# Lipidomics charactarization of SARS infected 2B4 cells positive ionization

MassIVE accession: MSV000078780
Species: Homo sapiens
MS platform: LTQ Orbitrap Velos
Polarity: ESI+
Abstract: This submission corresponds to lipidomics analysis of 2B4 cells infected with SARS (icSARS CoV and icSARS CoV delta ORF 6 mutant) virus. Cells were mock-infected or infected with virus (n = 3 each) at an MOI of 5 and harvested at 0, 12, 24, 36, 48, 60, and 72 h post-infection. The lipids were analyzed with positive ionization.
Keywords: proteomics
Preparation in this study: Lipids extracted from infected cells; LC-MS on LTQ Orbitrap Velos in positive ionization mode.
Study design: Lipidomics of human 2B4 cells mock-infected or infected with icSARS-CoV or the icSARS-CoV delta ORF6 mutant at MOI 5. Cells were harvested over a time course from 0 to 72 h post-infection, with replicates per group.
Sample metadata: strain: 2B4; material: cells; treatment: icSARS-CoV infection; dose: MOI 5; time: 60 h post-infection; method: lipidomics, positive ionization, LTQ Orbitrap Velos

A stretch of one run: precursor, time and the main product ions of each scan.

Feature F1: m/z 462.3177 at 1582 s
[289.2126,999]; [445.2271,889]; [389.2171,652]; [333.1407,347]; [225.1377,316]; [406.2334,315]; [444.2329,311]; [424.2852,271]; [447.2870,213]; [312.2766,163]; [427.2672,115]; [388.4009,110]; [233.1111,106]; [181.1726,67]; [222.1842,65]; [311.2375,65]; [426.3731,62]; [345.2022,55]; [448.3151,48]; [405.2204,46]; [354.2136,43]; [286.0614,36]; [453.1520,30]; [402.3915,28]; [453.9111,24]; [387.1355,24]; [371.3207,24]

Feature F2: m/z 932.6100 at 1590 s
[914.6133,999]; [286.9211,731]; [896.6560,268]; [672.6580,267]; [903.6509,248]; [915.5466,245]; [876.5677,226]; [888.6868,132]; [785.7073,129]; [627.5771,127]; [599.3240,104]; [287.8078,93]; [736.7107,90]; [878.7827,87]; [707.4678,82]; [640.4548,76]; [897.5764,76]; [820.4845,75]; [670.4298,70]; [628.4268,69]; [859.5700,66]; [803.4913,64]; [746.7482,63]; [647.6039,61]; [812.5952,60]; [648.2975,57]; [855.8845,56]; [691.2794,56]; [834.5557,54]; [886.5646,53]; [817.6666,51]; [625.7532,50]; [530.3031,49]; [635.6012,49]; [632.6573,49]; [887.7340,48]

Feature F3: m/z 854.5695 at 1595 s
[836.5803,999]; [544.3143,801]; [655.5852,517]; [183.9824,372]; [837.5947,273]; [259.1563,184]; [818.6623,144]; [794.5982,137]; [669.4757,133]; [628.5363,110]; [819.7860,96]; [627.5085,87]; [835.6548,80]; [577.6496,66]; [579.5722,60]; [713.5424,58]; [526.3840,54]; [795.5785,44]; [799.4736,44]; [610.3544,41]; [463.2859,40]; [572.3550,40]; [838.4625,39]; [586.3442,32]; [546.3215,31]; [725.4339,31]; [841.7983,28]; [792.7700,27]; [603.6834,27]; [763.5563,25]; [545.3823,24]; [668.6193,24]; [796.5844,23]; [756.6082,23]; [798.5728,22]; [800.5398,21]

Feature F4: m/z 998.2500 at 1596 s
[624.2042,999]; [622.1988,631]; [623.2183,310]; [642.2693,139]; [981.2836,131]; [640.1711,88]; [339.9996,73]; [624.8192,37]; [641.2457,36]; [341.9462,32]

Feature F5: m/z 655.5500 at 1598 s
[342.2453,999]; [370.2215,991]; [341.2332,869]; [637.5767,794]; [638.3262,702]; [369.2440,649]; [599.3480,520]; [521.3682,453]; [201.1088,419]; [185.0626,406]; [171.0305,389]; [267.1886,376]; [213.0772,356]; [199.0683,340]; [371.2403,326]; [173.0568,318]; [159.0391,300]; [268.1748,299]; [314.2323,299]; [313.2757,265]; [202.0747,249]; [144.9886,247]; [296.1480,247]; [214.0786,243]; [343.2545,240]; [142.9632,240]; [157.1298,237]; [529.4072,228]; [368.2693,224]; [186.0566,209]; [598.6976,205]; [161.0571,202]; [295.1732,201]; [172.0942,198]; [187.0360,195]; [581.4406,184]

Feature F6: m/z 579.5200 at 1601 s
[579.5117,999]; [270.2278,274]; [266.1964,144]; [562.4434,112]; [265.1845,95]; [561.4356,87]; [523.3584,82]; [239.1669,79]; [240.1751,72]; [267.1836,67]; [322.2352,59]; [505.4481,59]; [241.1572,38]; [323.2484,35]; [248.2009,27]; [247.2518,26]; [238.1168,25]; [321.3594,23]; [314.3172,22]; [237.1115,20]; [487.3137,18]; [337.2540,18]; [419.2687,17]; [135.0303,16]; [165.0748,15]; [504.5068,15]; [341.3936,15]; [524.4172,15]; [535.4704,15]; [151.0805,14]; [123.1421,14]; [315.2110,14]; [137.1321,14]; [343.2173,14]; [313.2751,14]; [149.0569,14]

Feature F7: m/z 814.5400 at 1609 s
[629.5165,999]; [628.5788,170]; [627.5776,113]; [796.5336,62]; [603.5327,45]; [630.2208,41]; [183.9984,29]

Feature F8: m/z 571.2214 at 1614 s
[554.1031,999]; [197.1266,171]; [339.9855,110]; [515.3063,69]; [552.5643,47]; [563.0040,23]; [554.7719,22]

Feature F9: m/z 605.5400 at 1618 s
[605.5353,999]; [265.1849,322]; [342.2693,171]; [267.1948,132]; [266.1893,118]; [343.2817,106]; [341.2466,97]; [321.2139,82]; [531.5005,79]; [587.4203,73]; [247.2042,70]; [549.3962,54]; [320.2087,51]; [530.5207,45]; [322.2480,37]; [263.1742,33]; [149.0274,33]; [319.2097,33]; [264.1904,31]; [248.1739,29]; [135.0416,28]; [249.2811,27]; [323.3007,23]; [151.0495,23]; [314.2382,21]; [165.1110,20]; [137.0438,19]; [246.1600,19]; [163.0478,18]; [268.1825,17]; [363.2657,17]; [177.1630,17]; [184.0761,16]; [588.3678,16]; [245.1664,15]; [175.1440,14]

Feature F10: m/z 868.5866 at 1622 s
[850.6039,999]; [832.5529,128]; [683.5270,124]; [183.9892,111]; [809.5327,78]; [851.6832,73]; [770.5681,69]; [628.5133,67]; [508.4866,55]; [564.2901,46]; [627.5493,46]; [584.2039,42]; [768.5395,42]; [781.5708,41]; [600.3901,41]; [753.5425,34]; [754.5686,30]; [728.5536,29]; [833.5388,28]; [727.5768,26]; [497.1439,26]; [236.0918,23]; [725.4901,23]; [688.4838,23]; [544.3563,22]; [655.5693,21]; [701.5767,21]

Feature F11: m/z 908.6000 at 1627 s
[648.6346,999]; [890.6044,911]; [650.6255,525]; [879.5901,458]; [283.0012,267]; [283.9684,218]; [628.6035,207]; [647.5961,204]; [712.6119,204]; [891.5430,194]; [649.5673,192]; [629.5920,155]; [872.7069,88]; [653.5905,85]; [779.5413,82]; [836.6506,82]; [787.4462,68]; [626.6111,68]; [492.4489,67]; [666.6812,64]; [834.5784,62]; [537.5070,60]; [895.3060,60]; [709.5801,59]; [540.3167,58]; [667.3668,55]; [281.0169,55]; [599.5415,54]; [498.5081,54]; [850.8968,50]; [627.5969,48]; [873.4420,48]; [892.3350,45]; [632.5980,44]; [695.4316,44]; [864.6296,43]

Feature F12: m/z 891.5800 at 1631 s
[631.5440,999]; [873.6047,402]; [630.5667,327]; [629.5683,221]; [706.6075,86]; [862.5869,77]; [632.3362,76]; [874.6580,70]; [831.4838,53]; [606.2836,48]; [835.5930,48]; [855.4585,47]; [819.5275,34]; [342.2892,30]; [585.2848,30]; [505.2192,29]; [346.2882,29]; [552.3535,29]; [584.3917,28]; [856.5345,27]; [424.3658,26]; [695.6409,26]; [507.3461,25]; [848.7120,24]; [652.5628,23]; [639.4572,23]; [539.3515,22]; [863.6552,22]; [802.6133,21]; [628.7841,21]; [651.6002,21]; [649.5339,21]; [611.4774,21]; [607.5995,20]

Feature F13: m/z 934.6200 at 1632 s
[916.5756,999]; [674.5872,732]; [287.0115,532]; [934.6063,506]; [282.9985,143]; [905.5648,134]; [898.7569,107]; [629.6666,105]; [673.5365,98]; [878.6755,88]; [890.7147,84]; [917.6884,80]; [287.9147,72]; [605.6709,69]; [891.4914,63]; [749.4037,59]; [899.5552,53]; [635.1254,53]; [652.4855,51]; [751.3519,48]; [816.3512,46]; [902.6672,46]; [339.2452,44]; [843.5186,43]; [625.4479,43]; [906.6749,41]; [846.0099,40]; [762.4158,40]; [657.4291,40]; [477.4111,38]; [799.2093,36]; [797.9717,34]; [676.5442,32]; [888.3991,31]; [650.3359,29]; [575.3303,29]

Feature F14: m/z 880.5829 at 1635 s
[862.5815,999]; [570.3534,890]; [184.0994,216]; [621.5151,185]; [863.5184,155]; [844.5982,121]; [820.4756,109]; [282.9517,108]; [552.3466,88]; [845.7278,83]; [740.6459,64]; [695.5721,64]; [782.6015,63]; [681.7265,62]; [821.5141,61]; [793.5160,56]; [864.6741,54]; [607.5861,53]; [625.5664,49]; [611.8731,49]; [847.9648,48]; [737.4328,46]; [808.9908,45]; [834.5615,45]; [852.7173,44]; [570.9608,44]; [653.6790,44]; [622.5491,41]; [739.6083,39]; [743.6409,39]; [605.5870,39]; [836.6576,38]; [789.5323,38]; [868.9265,37]; [580.4124,37]; [599.6290,36]

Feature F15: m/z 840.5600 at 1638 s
[655.5577,999]; [654.6083,172]; [653.5732,111]; [822.5847,95]; [259.0984,43]; [656.3411,30]; [183.9780,21]

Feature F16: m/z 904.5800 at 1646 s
[886.6333,999]; [887.7515,517]; [868.6933,274]; [844.6008,137]; [184.0196,117]; [817.5266,93]; [832.5936,93]; [808.5317,78]; [538.4660,78]; [629.6733,73]; [510.4369,70]; [845.9623,64]; [664.2694,63]; [785.6274,62]; [802.7449,58]; [642.4378,58]; [828.5341,57]; [875.7673,55]; [511.3027,53]; [485.3912,52]; [577.4357,52]; [758.5345,52]; [299.1606,49]; [601.6707,49]; [604.2536,48]; [607.5934,48]; [819.7281,46]; [840.4812,46]; [895.4445,45]; [860.4983,45]; [737.6175,44]; [861.6664,43]; [813.7725,43]; [550.4995,43]; [617.5016,40]; [869.6839,40]

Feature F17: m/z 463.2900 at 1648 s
[427.3170,999]; [363.1764,749]; [445.3279,181]; [433.3101,92]; [407.2654,88]; [196.9804,50]

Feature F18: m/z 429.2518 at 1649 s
[373.1732,999]; [340.9924,74]; [411.3023,66]; [374.1718,44]; [317.0848,38]; [318.8486,28]; [327.1162,20]

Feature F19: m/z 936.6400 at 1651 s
[751.4173,999]; [750.4202,606]; [807.4580,291]; [733.4070,247]; [676.5240,242]; [695.3640,219]; [901.5999,210]; [789.5387,169]; [694.3867,165]; [806.5572,135]; [749.4075,132]; [732.4001,128]; [845.5326,99]; [863.5798,68]; [528.2672,66]; [693.3397,48]; [639.3093,40]; [282.9716,37]; [675.4395,33]; [788.5031,33]; [677.5009,31]; [918.6441,31]; [862.6005,30]; [529.3370,27]; [584.4074,26]; [752.3422,26]; [638.2867,24]; [527.3020,23]; [641.4070,22]; [805.4608,22]; [585.3684,21]

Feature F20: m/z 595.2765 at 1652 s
[578.1757,999]; [239.1649,310]; [321.9754,230]; [184.0208,29]

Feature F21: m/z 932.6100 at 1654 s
[897.5974,999]; [914.6417,907]; [841.6333,364]; [287.0796,354]; [915.6368,339]; [859.5244,272]; [803.5108,223]; [564.5084,178]; [259.1395,175]; [896.6705,149]; [785.5203,119]; [691.3140,87]; [886.7076,76]; [672.5391,76]; [903.7158,75]; [637.4164,70]; [924.5602,64]; [640.4822,63]; [888.7659,63]; [849.1178,60]; [648.3052,59]; [747.4883,58]; [804.5584,58]; [922.1704,55]; [802.6190,51]; [806.2581,49]; [858.3823,47]; [736.4512,47]; [876.5946,46]; [786.5970,44]; [878.6062,43]; [590.4176,42]; [652.5168,38]; [847.5368,38]; [904.5436,38]; [842.6385,34]

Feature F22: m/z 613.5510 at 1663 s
[269.1801,999]; [557.3218,631]; [327.2626,467]; [203.1242,311]; [309.2163,267]; [287.1729,249]; [595.4969,232]; [271.1903,163]; [381.3205,152]; [253.2071,117]; [171.0614,104]; [343.2530,101]; [201.0909,78]; [291.3647,75]; [157.0489,75]; [185.0652,61]; [187.1388,60]; [199.0912,60]; [501.2170,56]; [175.0670,55]; [241.1309,55]; [183.1357,55]; [197.1159,54]; [213.1407,53]; [155.1309,50]; [173.1090,48]; [345.2337,47]; [227.0791,47]; [169.0782,47]; [131.0407,47]; [423.4573,46]; [325.1999,44]; [449.3908,43]; [159.0503,42]; [189.0838,42]; [145.0686,42]

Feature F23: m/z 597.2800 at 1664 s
[580.2629,999]; [239.1573,207]; [579.5043,174]; [323.9647,131]; [541.3546,95]; [241.1784,62]; [322.0443,61]; [240.1759,56]; [313.2823,48]; [323.0380,46]; [578.6668,27]; [551.5294,23]

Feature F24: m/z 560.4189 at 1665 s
[542.4028,999]; [504.4080,869]; [543.4326,484]; [500.4267,207]; [524.4129,111]; [525.3942,107]; [501.4102,103]; [522.3621,102]; [417.1668,97]; [251.1428,95]; [473.3792,92]; [514.4724,83]; [291.2575,75]; [279.2929,67]; [518.4474,58]; [476.3739,53]; [218.0786,50]; [486.4493,46]; [397.4247,46]; [429.3716,43]; [301.1947,41]; [460.3380,41]; [490.3087,41]; [503.3846,40]; [419.3629,38]; [238.2112,37]; [551.3083,35]; [280.2888,33]; [532.3599,33]; [270.2960,32]; [337.2437,32]; [447.3979,32]; [304.3025,31]; [426.1865,29]; [420.2079,28]; [458.2697,28]

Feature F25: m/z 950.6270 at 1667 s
[765.3439,999]; [709.3479,804]; [653.2612,244]; [747.4996,173]; [821.4123,110]; [803.5012,67]; [691.4071,65]; [859.5530,45]; [597.2028,41]; [766.0634,37]; [877.3368,30]; [708.0901,27]; [543.3251,22]

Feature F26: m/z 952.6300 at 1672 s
[767.3787,999]; [711.3342,726]; [766.3937,518]; [710.4063,486]; [749.4413,227]; [655.2740,197]; [654.3434,148]; [709.5649,139]; [765.4517,139]; [823.4520,138]; [692.4785,126]; [805.5196,116]; [748.4915,107]; [822.5296,81]; [693.4467,60]; [934.7295,57]; [653.4001,56]; [861.6198,51]; [599.3615,48]; [952.6240,39]; [601.4781,27]; [944.0105,27]; [708.7121,27]; [768.2931,26]; [879.5257,26]; [711.9575,24]; [747.5327,23]; [636.0295,21]

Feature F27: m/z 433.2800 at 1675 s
[377.1646,999]; [363.1987,477]; [397.2950,311]; [415.3021,50]; [321.0097,36]; [364.1921,31]; [376.2356,26]; [322.9341,26]; [398.2881,25]; [416.2676,24]

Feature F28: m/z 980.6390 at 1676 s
[841.5099,999]; [897.5858,970]; [859.5066,427]; [803.4220,398]; [785.5566,384]; [259.1039,211]; [962.6290,175]; [747.4105,153]; [915.5427,136]; [639.4426,123]; [720.3150,100]; [931.5986,91]; [637.4250,78]; [963.6631,62]; [635.3614,53]; [944.5832,51]; [875.4865,47]; [541.2034,38]; [583.4673,37]; [916.5987,36]; [858.3851,35]; [691.3707,35]; [802.7781,33]; [945.6439,32]; [729.5215,28]; [842.5829,27]; [924.4361,21]

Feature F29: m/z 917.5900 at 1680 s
[657.5424,999]; [899.5778,655]; [656.5311,323]; [655.4940,196]; [565.2771,147]; [888.6421,142]; [881.6228,61]; [372.3007,49]; [900.6768,47]; [845.5767,47]; [637.3365,46]; [371.2421,45]; [861.5782,44]; [658.4073,39]; [373.3086,38]; [776.5672,32]; [819.6272,31]; [583.4219,31]; [342.3497,30]; [913.0436,28]; [873.7333,22]; [858.6349,22]; [563.2543,21]; [843.5427,21]; [341.1863,21]; [635.5836,21]

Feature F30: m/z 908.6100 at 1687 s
[648.6142,999]; [890.6028,913]; [872.6252,260]; [647.5738,173]; [879.7071,164]; [891.4883,155]; [283.0098,132]; [879.0652,131]; [650.5693,94]; [852.6641,93]; [712.4043,86]; [723.4379,84]; [850.0963,83]; [626.7972,80]; [286.8928,79]; [605.9495,67]; [628.5599,60]; [666.5717,60]; [653.6030,56]; [607.8361,49]; [862.6011,49]; [667.3924,45]; [780.4107,44]; [580.2316,44]; [892.1161,42]; [651.7763,42]; [774.6714,40]; [623.4291,37]; [781.7157,37]; [873.8627,37]; [523.3598,37]; [695.6323,35]; [682.3995,33]; [735.5300,33]; [622.4539,33]; [624.3505,33]

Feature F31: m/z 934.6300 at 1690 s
[749.3702,999]; [805.4323,252]; [693.2902,250]; [731.4366,199]; [899.6345,128]; [843.5637,92]; [787.4572,89]; [527.2927,52]; [861.6670,52]; [637.2937,46]; [916.6939,43]; [861.0131,26]; [639.3401,26]; [583.4026,22]; [674.7144,21]

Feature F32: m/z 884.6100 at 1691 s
[866.5934,999]; [508.3956,323]; [624.4529,244]; [282.9863,212]; [867.6093,197]; [184.0119,173]; [625.6182,124]; [848.5731,122]; [603.5749,103]; [627.5841,96]; [628.5626,90]; [510.4501,88]; [671.5867,88]; [856.6451,72]; [605.5615,70]; [743.4222,54]; [699.6791,54]; [546.3695,53]; [573.3822,51]; [769.4148,51]; [629.6506,48]; [850.6198,48]; [849.6920,47]; [606.5878,44]; [778.3417,43]; [806.6696,43]; [685.5339,40]; [545.4810,35]; [660.4075,34]; [656.5609,34]; [824.5043,33]; [825.6682,32]; [812.5550,32]; [827.7968,30]; [599.5428,30]; [688.6005,28]

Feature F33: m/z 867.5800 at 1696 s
[849.5466,999]; [656.6015,263]; [682.6000,168]; [729.4728,146]; [769.5929,143]; [850.5930,103]; [831.6520,97]; [184.0439,88]; [808.5700,58]; [835.5962,58]; [627.6393,53]; [655.6385,51]; [385.2947,49]; [809.6902,47]; [859.0248,43]; [654.5413,38]; [833.5441,34]; [689.5747,33]; [606.6155,32]; [728.5330,31]; [585.6030,27]; [807.4898,26]; [680.8718,26]; [607.5598,26]; [768.7195,25]; [605.5922,23]; [832.7093,22]; [504.9784,21]; [838.6140,21]

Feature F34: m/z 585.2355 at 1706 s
[568.1654,999]; [211.1480,232]; [339.9736,145]; [566.7845,26]

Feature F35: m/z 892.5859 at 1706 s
[763.4006,999]; [707.3140,801]; [819.4355,574]; [745.4173,470]; [557.2192,341]; [501.1624,293]; [801.5096,288]; [689.3495,240]; [651.2593,225]; [857.5299,148]; [874.6376,119]; [539.3292,84]; [483.1409,80]; [762.5230,79]; [875.6281,70]; [632.8696,51]; [633.5364,43]; [595.3262,32]; [764.0805,28]; [323.2162,26]; [856.5697,23]

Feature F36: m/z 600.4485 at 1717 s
[313.2263,999]; [314.2301,803]; [544.3600,664]; [582.3198,250]; [583.4599,214]; [543.3490,97]; [270.1620,86]; [269.1422,74]; [565.3759,42]; [344.1936,40]; [263.1989,38]; [367.3049,34]; [203.1951,27]; [564.7045,26]; [387.3013,26]; [488.4525,24]; [311.2690,24]; [288.3037,23]; [271.1063,23]; [315.1453,23]; [540.4874,21]

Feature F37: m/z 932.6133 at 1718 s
[914.5820,999]; [886.5502,159]; [286.8807,156]; [915.7071,147]; [903.6418,123]; [876.5845,99]; [672.4598,97]; [896.6215,89]; [844.6063,85]; [834.5710,75]; [747.5096,70]; [806.4359,69]; [728.3378,68]; [791.6227,64]; [873.4411,60]; [841.7745,59]; [831.7795,59]; [364.2897,59]; [608.5093,57]; [872.1149,57]; [888.7740,53]; [923.7011,52]; [828.4777,51]; [765.5634,49]; [710.8620,48]; [690.5236,47]; [803.5156,46]; [691.4543,46]; [525.5009,46]; [918.7519,44]; [924.3267,43]; [714.2917,43]; [789.5565,40]; [793.9363,40]; [767.5151,39]; [640.4796,36]

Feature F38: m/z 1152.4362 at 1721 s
[606.5566,999]; [1133.9989,652]; [605.5505,642]; [286.2220,541]; [653.5435,394]; [1134.7850,389]; [607.6357,339]; [287.2697,300]; [1096.7816,270]; [654.5383,208]; [268.1810,150]; [269.2271,137]; [652.5507,124]; [1107.7250,118]; [1098.6981,95]; [627.7042,92]; [1117.6290,92]; [1036.8529,91]; [611.5010,87]; [311.2922,87]; [911.5286,84]; [602.4326,79]; [886.8362,78]; [1116.8444,75]; [999.3102,73]; [824.5115,72]; [1101.1372,69]; [365.6838,68]; [873.4245,65]; [1135.7007,63]; [666.6252,63]; [1123.9052,62]; [1037.8441,62]; [913.9503,60]; [669.2689,59]; [787.9318,59]

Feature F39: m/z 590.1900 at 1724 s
[573.3409,999]; [572.4321,245]; [571.4715,135]; [449.4767,93]; [530.4592,69]; [534.4003,67]; [251.2199,64]; [531.5104,58]; [307.3304,55]; [265.1599,54]; [533.4237,51]; [554.5634,47]; [442.2864,43]; [289.3223,41]; [573.9836,30]; [319.3108,29]; [314.2705,28]; [520.2285,27]; [529.3735,26]; [177.0902,24]; [313.2424,24]; [544.5013,23]; [560.3467,23]; [247.2725,21]

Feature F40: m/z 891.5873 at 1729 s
[706.5981,999]; [873.6333,867]; [631.5773,800]; [874.7065,164]; [831.6677,122]; [607.2017,113]; [583.3280,111]; [539.3908,108]; [862.5891,93]; [855.5931,91]; [705.5888,79]; [847.6629,76]; [629.6766,65]; [715.5959,61]; [609.5418,57]; [505.2391,56]; [845.5617,55]; [507.3148,52]; [393.2959,47]; [863.5911,43]; [283.0341,43]; [611.4265,42]; [835.4922,41]; [285.0394,41]; [632.6785,38]; [630.6121,36]; [856.5960,35]; [608.3154,34]; [861.3812,32]; [185.1113,30]; [725.7477,29]; [793.7097,29]; [880.6166,29]; [184.0274,28]; [677.4911,27]; [805.5748,27]
